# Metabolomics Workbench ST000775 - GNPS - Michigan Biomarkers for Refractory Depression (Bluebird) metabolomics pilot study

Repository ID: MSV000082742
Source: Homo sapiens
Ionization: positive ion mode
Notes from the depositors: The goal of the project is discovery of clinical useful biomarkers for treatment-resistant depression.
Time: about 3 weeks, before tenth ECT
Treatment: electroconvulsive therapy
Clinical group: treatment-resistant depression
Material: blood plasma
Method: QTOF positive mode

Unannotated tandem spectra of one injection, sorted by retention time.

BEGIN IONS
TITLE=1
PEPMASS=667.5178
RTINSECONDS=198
667.517 999
625.539 18
625.493 22
607.504 306
563.279 15
473.375 16
383.250 83
341.236 62
327.226 29
323.226 358
309.210 210
END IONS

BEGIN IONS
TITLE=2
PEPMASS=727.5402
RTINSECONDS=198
727.548 47
667.519 999
607.495 138
443.266 222
383.253 86
323.228 111
309.209 159
END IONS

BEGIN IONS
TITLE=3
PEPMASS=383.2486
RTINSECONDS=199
383.251 189
341.238 143
324.234 42
323.225 999
309.210 38
END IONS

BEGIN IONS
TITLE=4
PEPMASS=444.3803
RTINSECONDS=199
444.379 999
384.253 104
342.238 89
328.233 23
324.229 358
323.226 144
310.215 109
100.113 37
59.063 688
END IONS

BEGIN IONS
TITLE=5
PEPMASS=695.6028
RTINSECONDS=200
695.610 143
693.363 35
678.524 35
657.429 85
637.406 75
635.503 84
635.451 577
635.388 42
580.542 999
517.262 38
501.387 125
411.043 754
409.745 56
407.251 33
389.261 46
355.217 146
351.308 615
351.171 31
350.313 60
329.243 38
253.261 32
217.020 514
184.074 62
59.062 167
END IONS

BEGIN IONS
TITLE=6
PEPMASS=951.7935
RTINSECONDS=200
891.756 60
667.516 999
607.493 145
383.252 34
323.227 50
309.204 39
END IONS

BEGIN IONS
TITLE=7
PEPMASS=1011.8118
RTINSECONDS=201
1011.804 976
951.833 35
951.802 120
951.723 228
951.693 59
951.515 35
949.518 35
891.576 149
817.501 33
727.551 67
727.466 34
727.406 62
727.359 31
667.519 999
443.001 75
309.216 47
END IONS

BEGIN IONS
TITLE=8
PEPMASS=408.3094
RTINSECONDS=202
408.311 475
362.307 201
294.169 91
266.172 250
250.178 999
249.171 82
236.163 73
222.189 56
221.175 765
220.169 109
206.151 126
195.120 36
192.137 95
178.122 105
164.102 80
150.089 56
149.024 87
137.084 31
136.072 53
94.028 65
81.020 177
END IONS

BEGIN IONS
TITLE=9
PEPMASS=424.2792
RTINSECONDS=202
407.375 47
407.333 110
407.251 79
406.302 126
389.328 62
383.257 31
383.240 153
363.848 45
341.237 187
325.280 42
323.225 999
279.160 39
266.150 51
239.161 121
237.154 237
236.137 48
222.126 81
177.104 42
149.022 171
133.089 67
89.060 59
END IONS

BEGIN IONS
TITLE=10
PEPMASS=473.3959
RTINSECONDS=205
473.393 810
415.040 38
413.256 38
390.971 62
385.150 37
384.239 37
353.235 138
293.006 53
279.092 526
272.216 41
237.083 233
201.044 91
195.037 999
153.068 31
134.980 43
116.971 189
88.076 399
END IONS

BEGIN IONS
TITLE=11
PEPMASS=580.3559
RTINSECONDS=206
562.491 56
195.036 999
184.069 38
116.968 123
100.112 37
END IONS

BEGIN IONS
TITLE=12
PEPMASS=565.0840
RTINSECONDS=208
565.087 81
371.055 999
353.041 39
329.009 112
310.997 47
195.036 227
END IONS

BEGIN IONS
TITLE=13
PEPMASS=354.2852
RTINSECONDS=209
354.284 999
337.307 38
337.220 106
319.260 62
312.018 49
294.006 36
247.914 22
233.987 163
232.981 74
195.033 29
175.130 298
163.131 68
148.893 109
146.869 34
145.125 34
103.075 464
101.090 14
87.045 41
59.062 43
59.051 45
END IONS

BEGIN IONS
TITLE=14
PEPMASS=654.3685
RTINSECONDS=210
654.365 144
637.341 999
581.274 158
525.214 34
353.190 71
END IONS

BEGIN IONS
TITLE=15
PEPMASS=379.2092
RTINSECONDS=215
361.354 165
319.055 65
318.998 81
318.978 45
300.889 50
296.965 146
280.099 251
279.088 36
275.003 36
258.968 331
258.938 93
257.004 154
256.976 142
256.960 75
232.962 110
217.019 130
214.953 999
202.046 54
201.060 41
196.948 94
195.030 40
185.141 39
172.947 52
154.929 56
149.022 424
119.085 47
101.061 51
100.110 36
END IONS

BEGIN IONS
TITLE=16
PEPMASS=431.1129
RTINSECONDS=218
237.083 999
195.036 730
134.977 32
116.968 180
END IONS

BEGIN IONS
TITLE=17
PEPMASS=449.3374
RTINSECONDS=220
449.343 999
431.397 30
431.354 56
417.160 28
297.242 32
279.231 109
255.001 55
238.954 34
195.035 100
153.130 73
135.117 30
81.072 26
59.063 827
END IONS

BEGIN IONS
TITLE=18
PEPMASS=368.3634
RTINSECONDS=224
351.307 48
351.235 54
351.216 116
333.298 35
333.278 148
333.210 145
333.192 128
310.043 67
309.036 61
307.986 67
278.006 64
266.950 31
265.964 41
221.077 61
196.040 53
195.036 82
149.024 233
100.115 41
60.065 42
59.063 999
57.074 36
END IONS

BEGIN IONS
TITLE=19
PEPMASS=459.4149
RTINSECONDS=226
441.396 380
441.238 217
403.223 364
399.062 103
399.012 362
398.985 284
385.186 152
371.188 760
362.333 98
354.951 195
343.129 192
339.250 95
338.962 571
325.231 117
313.137 366
301.096 179
295.010 89
294.958 111
274.974 43
265.190 168
259.133 83
259.063 167
256.969 249
232.988 385
217.018 114
195.032 506
116.969 112
59.063 999
END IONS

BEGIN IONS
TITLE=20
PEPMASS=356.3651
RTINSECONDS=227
339.320 179
339.296 60
298.305 85
256.964 39
253.151 98
253.140 78
249.188 364
236.970 63
177.090 116
175.116 33
166.072 32
161.112 45
161.094 290
160.114 41
135.122 38
59.062 999
END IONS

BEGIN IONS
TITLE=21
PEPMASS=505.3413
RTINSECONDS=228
505.341 999
496.878 267
447.374 134
408.367 128
362.230 148
195.034 197
133.086 49
89.061 40
59.063 195
END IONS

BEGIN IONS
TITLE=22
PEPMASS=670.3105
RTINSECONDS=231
670.316 178
653.365 165
653.289 999
653.236 34
597.222 343
541.148 121
59.062 44
END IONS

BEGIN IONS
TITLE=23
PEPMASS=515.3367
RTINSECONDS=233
515.342 999
497.265 176
480.354 303
394.969 118
392.385 118
390.994 39
350.868 74
348.964 222
323.238 142
237.093 91
237.079 160
195.034 145
116.971 43
113.060 42
59.064 255
END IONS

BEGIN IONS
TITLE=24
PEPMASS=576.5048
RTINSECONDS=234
576.499 720
559.474 999
541.483 81
541.449 115
523.452 126
517.347 78
496.420 62
435.365 44
358.298 37
351.260 30
305.246 36
279.253 31
279.230 151
277.212 38
265.217 42
END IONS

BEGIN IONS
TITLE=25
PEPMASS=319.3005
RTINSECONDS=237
319.300 999
259.076 290
214.985 53
214.949 158
195.029 25
172.939 47
125.107 585
116.967 19
109.101 38
95.088 53
67.056 29
END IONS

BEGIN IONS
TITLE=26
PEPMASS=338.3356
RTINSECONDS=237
338.338 677
321.291 128
321.270 684
280.111 120
280.090 679
279.092 797
277.944 159
256.261 801
203.126 272
195.035 999
158.015 240
137.129 168
116.967 516
101.056 240
100.108 48
69.074 119
59.062 128
END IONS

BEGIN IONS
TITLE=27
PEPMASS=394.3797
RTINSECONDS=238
394.380 413
377.324 96
377.265 179
334.022 33
311.008 32
293.005 143
250.999 43
232.982 138
195.123 71
59.062 999
END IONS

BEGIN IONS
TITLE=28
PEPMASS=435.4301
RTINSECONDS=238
435.432 421
418.286 52
417.380 480
379.102 49
375.298 138
375.264 244
375.009 73
314.989 999
228.997 57
210.137 37
195.040 243
195.027 35
184.074 34
183.045 85
165.033 70
157.100 79
147.109 31
147.020 46
116.972 41
116.960 55
100.112 895
83.086 34
59.059 48
END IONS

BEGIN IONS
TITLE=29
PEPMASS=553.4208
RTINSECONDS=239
553.424 999
535.520 50
535.471 25
535.445 50
517.475 49
456.146 11
263.236 17
255.232 29
217.012 16
195.030 15
59.061 156
END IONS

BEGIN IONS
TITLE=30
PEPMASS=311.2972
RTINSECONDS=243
311.300 999
294.207 542
294.174 198
293.214 244
293.002 290
277.182 135
276.207 198
276.193 102
255.181 111
253.089 61
250.985 250
239.237 238
234.178 82
232.984 370
226.981 93
223.983 127
221.117 252
220.130 103
195.176 75
195.034 350
175.112 61
148.891 169
146.873 252
116.967 217
109.103 60
95.088 75
85.029 96
57.073 143
END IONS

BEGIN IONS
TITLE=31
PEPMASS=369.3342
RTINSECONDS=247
352.352 168
326.980 54
324.335 999
324.318 421
267.279 97
85.063 233
59.063 314
END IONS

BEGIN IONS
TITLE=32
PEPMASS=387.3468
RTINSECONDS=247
369.360 154
369.327 999
327.067 217
326.999 145
267.269 65
214.154 234
195.036 279
193.057 333
193.023 111
116.973 86
85.070 148
59.068 123
57.072 91
END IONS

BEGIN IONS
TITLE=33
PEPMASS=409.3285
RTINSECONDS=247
409.331 802
392.287 595
280.162 108
279.155 35
262.172 50
168.050 32
168.036 87
167.035 145
150.027 511
149.024 999
121.029 32
113.134 45
END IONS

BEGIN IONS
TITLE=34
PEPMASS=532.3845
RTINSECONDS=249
532.387 999
515.356 393
515.323 178
497.384 430
459.268 361
435.365 41
403.197 20
403.177 20
370.328 170
353.306 55
353.289 37
338.163 18
333.332 54
333.307 72
325.308 88
313.273 35
307.304 137
291.086 67
289.289 50
259.153 121
245.228 61
223.204 44
195.038 160
129.055 45
97.101 19
95.087 51
END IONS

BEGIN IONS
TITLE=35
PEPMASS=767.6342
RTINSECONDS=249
767.630 648
750.609 273
750.581 110
707.347 31
483.352 999
291.224 48
233.174 87
175.132 141
117.091 49
END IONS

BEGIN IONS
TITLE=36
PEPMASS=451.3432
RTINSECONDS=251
451.341 999
434.340 203
390.995 77
390.970 372
390.949 115
330.956 71
312.939 138
304.864 136
257.129 31
214.947 57
155.064 73
60.065 201
59.063 977
END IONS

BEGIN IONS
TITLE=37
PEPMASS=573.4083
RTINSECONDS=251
529.283 108
471.203 51
321.267 84
217.015 173
195.040 999
182.193 137
149.040 114
134.974 82
59.062 267
END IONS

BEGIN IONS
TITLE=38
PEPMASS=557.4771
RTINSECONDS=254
540.461 86
521.473 253
499.265 331
465.429 439
437.460 387
437.437 813
419.425 303
401.412 667
374.106 125
372.243 375
372.228 357
372.102 999
371.237 499
358.065 210
348.961 207
332.935 202
279.092 185
259.064 179
249.201 175
223.067 166
195.037 723
133.084 85
121.103 122
95.088 144
89.059 35
85.098 102
59.063 57
END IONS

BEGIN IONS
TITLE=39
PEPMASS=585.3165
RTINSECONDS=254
585.312 211
567.411 31
524.977 53
465.353 35
372.239 43
195.035 999
116.969 61
END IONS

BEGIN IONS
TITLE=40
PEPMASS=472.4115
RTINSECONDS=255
472.408 999
455.261 38
413.276 103
413.260 30
227.195 54
71.090 30
59.063 328
57.070 13
END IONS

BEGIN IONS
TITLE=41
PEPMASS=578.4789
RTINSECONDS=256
561.485 999
560.461 120
543.479 203
525.470 100
511.229 80
479.381 443
461.367 98
431.369 38
419.357 143
417.362 31
377.336 59
280.241 63
279.237 31
279.218 31
265.182 35
153.061 31
100.114 30
END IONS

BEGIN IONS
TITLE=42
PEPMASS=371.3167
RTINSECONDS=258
371.318 65
353.038 93
329.005 200
310.992 206
295.003 41
293.004 47
268.953 131
268.271 67
268.257 35
259.197 55
195.036 999
184.854 62
147.067 42
134.977 40
129.055 100
116.968 455
111.046 61
101.059 45
59.062 281
END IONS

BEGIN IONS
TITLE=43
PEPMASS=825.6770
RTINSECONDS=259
825.681 740
808.650 365
541.396 999
291.223 39
233.174 83
175.133 87
117.091 45
END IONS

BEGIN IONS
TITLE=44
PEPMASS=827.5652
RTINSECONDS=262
810.694 95
810.682 85
810.631 71
809.675 132
809.621 57
809.579 76
767.528 74
767.459 999
765.405 87
745.468 54
737.362 72
730.580 54
724.321 89
708.402 106
669.481 69
664.346 193
643.834 67
633.178 330
571.200 127
543.405 438
542.416 120
542.396 244
304.022 116
244.954 83
195.037 95
185.072 54
184.073 309
100.114 321
END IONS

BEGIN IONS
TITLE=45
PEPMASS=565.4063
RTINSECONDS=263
565.404 229
371.053 999
353.044 31
329.009 124
310.997 50
268.949 30
195.036 249
116.969 32
END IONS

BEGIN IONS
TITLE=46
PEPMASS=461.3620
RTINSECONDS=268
461.359 756
443.356 277
425.341 92
419.349 999
401.342 96
371.109 35
276.973 30
219.112 59
195.033 30
177.054 90
173.098 42
155.070 31
153.057 47
149.062 52
59.064 33
END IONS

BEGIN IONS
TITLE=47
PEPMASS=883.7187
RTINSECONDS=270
883.719 862
866.688 321
599.437 999
349.258 36
291.217 51
233.175 63
175.133 83
117.091 34
END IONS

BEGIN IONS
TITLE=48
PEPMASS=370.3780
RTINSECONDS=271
370.381 545
353.363 41
353.329 182
353.233 264
335.325 99
335.208 59
335.190 158
329.228 78
325.323 97
310.269 57
309.974 38
296.308 37
237.087 50
227.130 122
195.036 60
100.115 89
95.089 32
81.071 39
59.062 999
END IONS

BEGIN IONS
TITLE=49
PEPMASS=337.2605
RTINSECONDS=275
295.032 468
279.095 999
277.012 519
217.016 287
216.946 258
201.049 55
195.031 163
143.118 140
126.092 131
116.966 190
59.064 532
END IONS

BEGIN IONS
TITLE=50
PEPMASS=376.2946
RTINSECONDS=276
376.300 999
359.339 90
359.318 154
359.303 36
341.331 70
341.306 351
341.282 53
316.002 102
315.978 17
274.970 47
267.289 47
267.268 125
256.984 31
256.962 115
239.231 29
97.099 28
END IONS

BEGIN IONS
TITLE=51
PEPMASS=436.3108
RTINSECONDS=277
436.307 999
419.317 56
418.347 20
394.305 75
392.289 17
380.288 18
376.289 469
375.091 20
374.269 54
366.260 16
296.193 19
282.179 17
264.177 15
194.077 14
193.117 14
153.053 15
98.977 19
END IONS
